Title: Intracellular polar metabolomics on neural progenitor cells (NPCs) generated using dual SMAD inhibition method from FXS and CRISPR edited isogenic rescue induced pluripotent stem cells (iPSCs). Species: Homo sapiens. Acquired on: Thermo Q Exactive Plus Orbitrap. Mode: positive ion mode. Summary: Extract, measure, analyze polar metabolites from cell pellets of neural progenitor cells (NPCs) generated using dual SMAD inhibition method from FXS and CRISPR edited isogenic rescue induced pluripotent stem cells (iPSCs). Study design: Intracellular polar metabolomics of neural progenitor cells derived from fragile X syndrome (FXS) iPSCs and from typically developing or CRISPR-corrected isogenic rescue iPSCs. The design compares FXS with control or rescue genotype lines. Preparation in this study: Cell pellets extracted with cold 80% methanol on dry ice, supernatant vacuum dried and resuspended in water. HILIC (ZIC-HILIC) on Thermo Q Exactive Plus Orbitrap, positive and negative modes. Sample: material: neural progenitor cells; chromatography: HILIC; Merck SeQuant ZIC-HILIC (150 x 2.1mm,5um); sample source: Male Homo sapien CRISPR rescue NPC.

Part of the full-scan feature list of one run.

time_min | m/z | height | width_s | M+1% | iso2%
7.75 | 118.091 | 1.6e5 | 29 | - | -
7.75 | 114.078 | 9.2e4 | 54 | - | -
7.75 | 183.160 | 8.6e4 | 26 | - | -
7.75 | 183.076 | 7.8e4 | 37 | - | -
7.75 | 186.160 | 7.5e4 | 17 | - | -
7.75 | 113.035 | 5.8e4 | 17 | - | -
7.75 | 222.097 | 5.5e4 | 11 | - | -
7.75 | 177.066 | 5.4e4 | 27 | - | -
7.75 | 206.092 | 5.0e4 | 11 | - | -
7.78 | 101.108 | 3.0e5 | 57 | - | -
7.78 | 180.138 | 2.0e5 | 23 | - | -
7.78 | 284.196 | 1.8e5 | 20 | - | -
7.78 | 183.149 | 1.5e5 | 20 | - | -
7.78 | 209.092 | 1.3e5 | 74 | - | -
7.78 | 71.061 | 9.6e4 | 24 | - | -
7.78 | 332.094 | 9.4e4 | 6 | - | -
7.78 | 220.133 | 8.1e4 | 9 | - | -
7.78 | 200.092 | 7.8e4 | 73 | - | -
7.78 | 118.092 | 7.2e4 | 10 | - | -
7.78 | 213.159 | 7.2e4 | 24 | - | -
7.78 | 196.097 | 5.7e4 | 14 | - | -
7.78 | 169.061 | 4.8e4 | 10 | - | -
7.78 | 150.055 | 4.6e4 | 16 | - | -
7.80 | 186.076 | 8.0e4 | 42 | - | -
7.80 | 180.062 | 7.3e4 | 11 | - | -
7.82 | 164.029 | 3.8e5 | 14 | - | -
7.82 | 251.123 | 2.9e5 | 13 | - | -
7.82 | 198.043 | 1.3e5 | 9 | - | -
7.82 | 299.052 | 8.9e4 | 6 | - | -
7.82 | 339.264 | 8.0e4 | 16 | - | -
7.82 | 225.123 | 6.5e4 | 27 | - | -
7.82 | 149.107 | 6.0e4 | 16 | - | -
7.82 | 117.066 | 4.9e4 | 11 | - | -
7.85 | 85.076 | 4.3e5 | 59 | - | -
7.85 | 214.126 | 1.4e5 | 11 | - | -
7.85 | 143.118 | 1.2e5 | 63 | - | -
7.85 | 666.131 | 1.2e5 | 10 | - | -
7.85 | 282.119 | 1.0e5 | 16 | - | -
7.85 | 215.139 | 8.7e4 | 26 | - | -
7.85 | 127.039 | 8.6e4 | 29 | - | -
7.85 | 257.113 | 8.3e4 | 50 | - | -
7.85 | 200.040 | 7.5e4 | 11 | - | -
7.85 | 278.247 | 7.1e4 | 14 | - | -
7.85 | 380.200 | 6.7e4 | 11 | - | -
7.85 | 150.091 | 6.3e4 | 7 | - | -
7.87 | 139.086 | 3.4e5 | 39 | - | -
7.87 | 184.097 | 2.1e5 | 19 | - | -
7.87 | 428.275 | 1.6e5 | 31 | - | -
7.87 | 297.111 | 1.6e5 | 11 | - | -
7.87 | 169.133 | 1.0e5 | 29 | - | -
7.87 | 97.029 | 6.9e4 | 17 | - | -
7.87 | 209.149 | 6.2e4 | 9 | - | -
7.89 | 178.058 | 4.1e5 | 11 | - | -
7.89 | 118.082 | 1.5e5 | 36 | - | -
7.89 | 127.106 | 1.3e5 | 36 | - | -
7.89 | 93.045 | 1.2e5 | 10 | - | -
7.89 | 157.074 | 1.0e5 | 16 | - | -
7.89 | 249.144 | 8.6e4 | 57 | - | -
7.89 | 105.074 | 8.0e4 | 30 | - | -
7.89 | 128.095 | 7.8e4 | 23 | - | -
7.89 | 136.097 | 7.6e4 | 24 | - | -
7.89 | 292.186 | 7.3e4 | 11 | - | -
7.89 | 190.155 | 5.6e4 | 9 | - | -
7.92 | 309.129 | 4.2e5 | 14 | - | -
7.92 | 124.040 | 1.1e5 | 19 | - | -
7.92 | 170.096 | 7.0e4 | 7 | - | -
7.92 | 122.097 | 5.7e4 | 13 | - | -
7.94 | 70.066 | 4.0e5 | 17 | - | -
7.94 | 197.092 | 1.0e5 | 53 | - | -
7.94 | 119.086 | 8.8e4 | 140 | - | -
7.94 | 165.139 | 7.5e4 | 21 | - | -
7.97 | 192.113 | 3.9e5 | 34 | - | -
7.97 | 197.128 | 3.5e5 | 26 | - | -
7.97 | 84.081 | 2.9e5 | 74 | - | -
7.97 | 166.086 | 2.7e5 | 17 | - | -
7.97 | 208.144 | 2.6e5 | 36 | - | -
7.97 | 150.077 | 2.5e5 | 61 | - | -
7.97 | 220.108 | 2.3e5 | 13 | - | -
7.97 | 121.076 | 2.2e5 | 27 | - | -
7.97 | 210.123 | 2.2e5 | 54 | - | -
7.97 | 163.086 | 2.2e5 | 11 | - | -
7.97 | 212.212 | 2.1e5 | 59 | - | -
7.97 | 191.081 | 2.0e5 | 33 | - | -
7.97 | 190.097 | 2.0e5 | 13 | - | -
7.97 | 222.123 | 1.9e5 | 27 | - | -
7.97 | 212.118 | 1.9e5 | 29 | - | -
7.97 | 118.082 | 1.9e5 | 30 | - | -
7.97 | 154.097 | 1.8e5 | 68 | - | -
7.97 | 159.091 | 1.7e5 | 23 | - | -
7.97 | 174.102 | 1.6e5 | 21 | - | -
7.97 | 150.102 | 1.6e5 | 26 | - | -
7.97 | 135.091 | 1.5e5 | 28 | - | -
7.97 | 178.097 | 1.5e5 | 9 | - | -
7.97 | 158.117 | 1.5e5 | 36 | - | -
7.97 | 202.097 | 1.5e5 | 19 | - | -
7.97 | 154.058 | 1.4e5 | 11 | - | -
7.97 | 175.086 | 1.3e5 | 29 | - | -
7.97 | 112.059 | 1.3e5 | 9 | - | -
7.97 | 186.196 | 1.2e5 | 64 | - | -
7.97 | 182.092 | 1.2e5 | 44 | - | -
7.97 | 296.065 | 1.2e5 | 10 | - | -
7.97 | 116.090 | 1.1e5 | 17 | - | -
7.97 | 148.086 | 1.1e5 | 29 | - | -
7.97 | 147.149 | 1.0e5 | 37 | - | -
7.97 | 163.098 | 1.0e5 | 20 | - | -
7.97 | 200.139 | 1.0e5 | 20 | - | -
7.97 | 452.880 | 9.5e4 | 16 | - | -
7.97 | 234.133 | 8.8e4 | 26 | - | -
7.97 | 167.093 | 8.5e4 | 11 | - | -
7.97 | 115.106 | 8.4e4 | 19 | - | -
7.97 | 223.108 | 8.1e4 | 13 | - | -
7.97 | 202.155 | 7.9e4 | 20 | - | -
7.97 | 145.170 | 7.8e4 | 17 | - | -
7.97 | 181.133 | 6.8e4 | 13 | - | -
7.97 | 249.155 | 6.7e4 | 10 | - | -
7.99 | 170.032 | 3.0e5 | 10 | - | -
7.99 | 99.092 | 2.7e5 | 34 | - | -
7.99 | 280.091 | 1.9e5 | 17 | - | -
7.99 | 156.113 | 1.7e5 | 68 | - | -
7.99 | 115.050 | 1.3e5 | 13 | - | -
7.99 | 128.954 | 1.2e5 | 7 | - | -
7.99 | 343.164 | 1.0e5 | 14 | - | -
7.99 | 210.054 | 8.6e4 | 6 | - | -
7.99 | 227.125 | 8.6e4 | 7 | - | -
7.99 | 163.144 | 8.6e4 | 29 | - | -
7.99 | 117.139 | 7.5e4 | 21 | - | -
7.99 | 248.139 | 7.2e4 | 11 | - | -
7.99 | 174.160 | 7.1e4 | 19 | - | -
7.99 | 198.075 | 6.8e4 | 13 | - | -
7.99 | 164.082 | 6.5e4 | 24 | - | -
8.01 | 203.052 | 2.3e5 | 13 | - | -
8.01 | 132.087 | 2.2e5 | 11 | - | -
8.01 | 91.059 | 2.1e5 | 13 | - | -
8.01 | 136.087 | 1.4e5 | 66 | - | -
8.01 | 228.134 | 1.1e5 | 33 | - | -
8.01 | 185.165 | 1.0e5 | 51 | - | -
8.01 | 332.331 | 9.4e4 | 7 | - | -
8.04 | 158.129 | 3.3e5 | 64 | - | -
8.04 | 178.071 | 2.6e5 | 11 | - | -
8.04 | 136.048 | 2.4e5 | 14 | - | -
8.04 | 168.113 | 2.0e5 | 40 | - | -
8.04 | 91.055 | 1.9e5 | 51 | - | -
8.04 | 165.051 | 1.6e5 | 19 | - | -
8.04 | 184.144 | 1.3e5 | 64 | - | -
8.04 | 203.223 | 1.2e5 | 53 | - | -
8.04 | 194.077 | 1.1e5 | 7 | - | -
8.04 | 112.095 | 1.0e5 | 39 | - | -
8.04 | 210.133 | 8.1e4 | 16 | - | -
8.04 | 312.212 | 6.6e4 | 13 | - | -
8.06 | 261.126 | 2.7e5 | 17 | - | -
8.06 | 143.154 | 1.8e5 | 40 | - | -
8.06 | 124.041 | 1.3e5 | 24 | - | -
8.06 | 181.028 | 1.2e5 | 7 | - | -
8.06 | 89.072 | 7.0e4 | 30 | - | -
8.09 | 247.106 | 1.5e5 | 29 | - | -
8.09 | 239.160 | 1.3e5 | 81 | - | -
8.09 | 252.191 | 1.3e5 | 40 | - | -
8.09 | 405.208 | 1.2e5 | 9 | - | -
8.09 | 128.090 | 1.1e5 | 61 | - | -
8.09 | 217.129 | 9.6e4 | 10 | - | -
8.09 | 224.139 | 9.0e4 | 7 | - | -
8.11 | 348.069 | 2.4e5 | 20 | - | -
8.11 | 268.186 | 2.0e5 | 46 | - | -
8.11 | 206.024 | 1.9e5 | 19 | - | -
8.11 | 337.096 | 1.7e5 | 20 | - | -
8.11 | 236.139 | 1.5e5 | 50 | - | -
8.11 | 340.153 | 1.4e5 | 17 | - | -
8.11 | 178.105 | 1.2e5 | 19 | - | -
8.11 | 172.144 | 1.0e5 | 41 | - | -
8.13 | 294.202 | 2.9e5 | 61 | - | -
8.13 | 107.061 | 2.6e5 | 27 | - | -
8.13 | 232.040 | 9.2e4 | 10 | - | -
8.16 | 225.053 | 4.2e5 | 20 | - | -
8.16 | 229.118 | 3.5e5 | 14 | - | -
8.16 | 331.092 | 3.4e5 | 16 | - | -
8.16 | 335.094 | 3.1e5 | 26 | - | -
8.16 | 118.134 | 2.1e5 | 37 | - | -
8.16 | 359.091 | 1.8e5 | 7 | - | -
8.16 | 477.161 | 1.8e5 | 11 | - | -
8.16 | 339.373 | 9.6e4 | 46 | - | -
8.16 | 201.160 | 7.3e4 | 54 | - | -
8.18 | 147.068 | 4.4e5 | 10 | - | -
8.18 | 130.044 | 4.2e5 | 16 | - | -
8.18 | 255.097 | 4.1e5 | 21 | - | -
8.18 | 142.097 | 2.9e5 | 63 | - | -
8.18 | 89.108 | 2.9e5 | 54 | - | -
8.18 | 185.092 | 2.3e5 | 86 | - | -
8.18 | 218.128 | 2.0e5 | 46 | - | -
8.18 | 225.144 | 2.0e5 | 31 | - | -
8.18 | 129.139 | 1.9e5 | 51 | - | -
8.18 | 315.127 | 1.7e5 | 14 | - | -
8.18 | 189.159 | 1.2e5 | 57 | - | -
8.18 | 142.105 | 1.2e5 | 70 | - | -
8.18 | 207.014 | 1.2e5 | 16 | - | -
8.18 | 108.045 | 1.0e5 | 57 | - | -
8.18 | 83.050 | 9.1e4 | 33 | - | -
8.18 | 164.070 | 8.9e4 | 17 | - | -
8.20 | 225.087 | 3.3e5 | 23 | - | -
8.20 | 142.134 | 3.2e5 | 49 | - | -
8.20 | 173.092 | 2.7e5 | 16 | - | -
